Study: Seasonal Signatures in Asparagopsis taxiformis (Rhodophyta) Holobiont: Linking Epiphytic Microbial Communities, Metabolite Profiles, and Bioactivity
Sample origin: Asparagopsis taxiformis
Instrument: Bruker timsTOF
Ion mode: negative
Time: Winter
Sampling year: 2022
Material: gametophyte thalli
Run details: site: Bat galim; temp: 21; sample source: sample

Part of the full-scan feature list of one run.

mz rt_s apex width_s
320.9987 655 4.2e3 11
253.0937 655 3.7e3 62
801.5728 655 3.5e3 51
694.2712 657 2.4e5 13
509.3625 657 1.6e5 28
677.5505 657 7.6e4 22
587.3402 657 3.1e4 38
785.6703 657 2.7e4 65
653.4596 657 2.2e4 26
598.2758 657 1.9e4 15
443.2428 657 1.1e4 61
867.5292 657 9.1e3 7
821.6469 657 7.8e3 21
705.5810 657 7.5e3 23
881.5428 657 7.0e3 7
840.4789 657 6.7e3 29
569.3297 657 5.4e3 20
804.5013 657 5.2e3 28
445.2401 657 4.7e3 63
936.4011 657 4.4e3 19
701.5436 657 4.3e3 47
729.6264 657 4.3e3 55
742.6210 657 4.1e3 15
737.4730 657 3.6e3 42
900.4225 657 3.5e3 13
902.4219 657 3.5e3 15
419.1521 657 3.2e3 89
814.4638 657 3.0e3 19
555.3104 657 2.9e3 58
718.3156 659 1.4e6 15
704.3000 659 1.2e6 17
312.2915 659 3.2e5 17
701.5948 659 7.7e4 49
423.0278 659 5.4e4 17
533.3528 659 5.3e4 49
551.3634 659 2.0e4 49
593.3746 659 1.9e4 51
578.2699 659 7.9e3 15
552.4642 659 6.7e3 11
899.4773 659 6.5e3 9
638.2878 659 6.4e3 15
938.3983 659 5.6e3 17
864.5231 659 4.9e3 28
598.5058 659 4.4e3 15
762.5814 659 4.3e3 63
945.4794 659 4.1e3 9
417.3412 659 4.0e3 77
537.3938 659 3.3e3 34
824.4889 659 3.3e3 27
221.0675 659 3.2e3 73
479.3056 659 3.1e3 60
710.2660 659 3.1e3 15
473.3857 660 2.1e5 71
533.4071 660 1.3e5 59
579.3583 660 3.2e4 80
239.0782 660 2.9e4 79
409.0121 660 2.4e4 17
658.2917 660 1.1e4 15
677.4499 660 8.8e3 47
597.3690 660 7.4e3 42
855.4629 660 5.2e3 11
509.2619 660 4.6e3 126
851.5089 660 4.2e3 24
452.0178 660 4.0e3 8
719.5502 660 3.8e3 18
328.2865 660 3.6e3 15
611.3850 660 3.0e3 15
821.5426 662 6.5e5 11
835.5582 662 5.0e5 11
811.5137 662 9.8e4 12
449.2950 662 5.0e4 111
618.4853 662 4.1e4 86
775.5375 662 4.0e4 12
365.1647 662 1.5e4 76
662.3286 662 1.3e4 9
306.2000 662 1.0e4 78
682.3346 662 5.7e3 9
723.4552 662 5.4e3 78
903.4484 662 4.3e3 12
539.3270 662 3.1e3 59
735.5275 662 3.0e3 60
648.3124 664 1.9e4 10
668.3193 664 1.6e4 10
380.7148 664 1.0e4 46
727.5926 666 9.5e3 10
850.5071 666 8.2e3 27
663.4886 666 7.4e3 97
476.3873 666 6.2e3 71
833.6783 666 3.4e3 83
311.2964 668 2.6e4 8
753.6083 668 5.2e3 8
525.3114 668 4.1e3 82
127.0016 668 3.4e3 48
174.8412 668 3.3e3 74
983.4158 669 7.3e3 10
997.4315 669 5.3e3 10
722.4234 669 4.2e3 10
564.3451 669 3.9e3 5
984.3864 670 1.1e4 17
337.3119 670 8.2e3 6
